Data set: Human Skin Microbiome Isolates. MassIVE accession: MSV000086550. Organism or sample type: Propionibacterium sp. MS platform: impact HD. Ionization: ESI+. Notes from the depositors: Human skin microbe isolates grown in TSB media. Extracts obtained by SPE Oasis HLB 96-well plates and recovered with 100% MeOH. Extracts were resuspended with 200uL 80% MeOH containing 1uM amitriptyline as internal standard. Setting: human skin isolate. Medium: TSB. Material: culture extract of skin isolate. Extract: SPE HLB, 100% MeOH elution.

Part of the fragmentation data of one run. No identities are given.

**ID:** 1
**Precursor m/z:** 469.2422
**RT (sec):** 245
|| Product m/z || I(rel) ||
|| 70.0300 || 50 ||
|| 84.0479 || 54 ||
|| 110.0418 || 52 ||
|| 120.0529 || 70 ||
|| 129.0758 || 100 ||
|| 136.0503 || 67 ||
|| 217.1136 || 38 ||
|| 226.1373 || 64 ||
|| 231.1066 || 51 ||
|| 263.1238 || 74 ||
END

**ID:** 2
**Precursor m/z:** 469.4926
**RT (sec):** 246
|| Product m/z || I(rel) ||
|| 70.0299 || 92 ||
|| 84.0477 || 49 ||
|| 110.0422 || 63 ||
|| 120.0525 || 97 ||
|| 129.0755 || 100 ||
|| 136.0506 || 76 ||
|| 169.1098 || 43 ||
|| 226.1377 || 93 ||
|| 231.1082 || 59 ||
|| 263.1241 || 80 ||
END

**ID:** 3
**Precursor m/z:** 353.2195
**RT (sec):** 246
|| Product m/z || I(rel) ||
|| 70.0290 || 15 ||
|| 84.0473 || 19 ||
|| 110.0408 || 21 ||
|| 120.0538 || 13 ||
|| 148.9880 || 16 ||
|| 185.1108 || 21 ||
|| 203.0870 || 15 ||
|| 259.1534 || 28 ||
|| 351.2036 || 33 ||
|| 353.2206 || 100 ||
END

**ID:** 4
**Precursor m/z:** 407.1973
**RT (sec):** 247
|| Product m/z || I(rel) ||
|| 70.0306 || 8 ||
|| 84.0481 || 4 ||
|| 102.0256 || 5 ||
|| 110.0417 || 11 ||
|| 120.0525 || 13 ||
|| 129.0756 || 10 ||
|| 231.1059 || 5 ||
|| 263.0666 || 14 ||
|| 351.1307 || 17 ||
|| 407.1973 || 100 ||
END

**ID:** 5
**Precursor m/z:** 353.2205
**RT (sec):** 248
|| Product m/z || I(rel) ||
|| 84.0480 || 28 ||
|| 110.0406 || 32 ||
|| 120.0521 || 25 ||
|| 130.9753 || 19 ||
|| 143.0604 || 24 ||
|| 159.0951 || 25 ||
|| 185.1116 || 25 ||
|| 270.1673 || 35 ||
|| 351.2081 || 35 ||
|| 353.2205 || 100 ||
END

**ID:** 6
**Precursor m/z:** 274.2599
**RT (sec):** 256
|| Product m/z || I(rel) ||
|| 70.0277 || 9 ||
|| 98.9464 || 10 ||
|| 106.0568 || 12 ||
|| 110.0403 || 15 ||
|| 117.0422 || 11 ||
|| 130.9743 || 23 ||
|| 218.0949 || 11 ||
|| 235.1527 || 17 ||
|| 256.2462 || 15 ||
|| 274.2603 || 100 ||
END

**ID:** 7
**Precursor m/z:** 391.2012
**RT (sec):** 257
|| Product m/z || I(rel) ||
|| 70.0296 || 5 ||
|| 84.0480 || 3 ||
|| 110.0428 || 3 ||
|| 120.0533 || 5 ||
|| 129.0761 || 6 ||
|| 151.0891 || 2 ||
|| 155.0600 || 2 ||
|| 373.1727 || 2 ||
|| 389.2126 || 11 ||
|| 391.2000 || 100 ||
END

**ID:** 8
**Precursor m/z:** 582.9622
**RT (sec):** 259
|| Product m/z || I(rel) ||
|| 70.0306 || 30 ||
|| 84.0471 || 17 ||
|| 110.0422 || 42 ||
|| 129.0765 || 24 ||
|| 169.1110 || 30 ||
|| 226.1376 || 25 ||
|| 263.1239 || 100 ||
|| 264.1259 || 25 ||
|| 266.1458 || 18 ||
|| 285.2309 || 20 ||
END

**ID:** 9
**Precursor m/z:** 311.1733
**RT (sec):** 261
|| Product m/z || I(rel) ||
|| 111.0157 || 18 ||
|| 149.0700 || 8 ||
|| 153.0300 || 27 ||
|| 181.1027 || 14 ||
|| 191.0868 || 25 ||
|| 209.0982 || 100 ||
|| 210.1001 || 12 ||
|| 237.0931 || 13 ||
|| 295.0470 || 17 ||
|| 309.1163 || 14 ||
END

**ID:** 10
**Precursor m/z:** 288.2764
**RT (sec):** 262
|| Product m/z || I(rel) ||
|| 70.0303 || 10 ||
|| 71.0501 || 6 ||
|| 88.0425 || 21 ||
|| 106.0564 || 38 ||
|| 110.0427 || 5 ||
|| 112.9641 || 9 ||
|| 113.0302 || 12 ||
|| 130.9748 || 14 ||
|| 148.9901 || 12 ||
|| 288.2760 || 100 ||
END

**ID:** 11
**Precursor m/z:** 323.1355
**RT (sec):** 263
|| Product m/z || I(rel) ||
|| 84.0480 || 15 ||
|| 98.9528 || 8 ||
|| 110.0424 || 18 ||
|| 130.9745 || 19 ||
|| 148.9887 || 18 ||
|| 169.0737 || 9 ||
|| 251.1088 || 36 ||
|| 263.1188 || 7 ||
|| 321.1860 || 8 ||
|| 323.1335 || 100 ||
END

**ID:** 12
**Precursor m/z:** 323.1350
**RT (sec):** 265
|| Product m/z || I(rel) ||
|| 84.0474 || 7 ||
|| 110.0421 || 4 ||
|| 119.0566 || 4 ||
|| 130.9747 || 13 ||
|| 148.9873 || 13 ||
|| 162.1077 || 6 ||
|| 251.1102 || 39 ||
|| 323.1342 || 100 ||
END
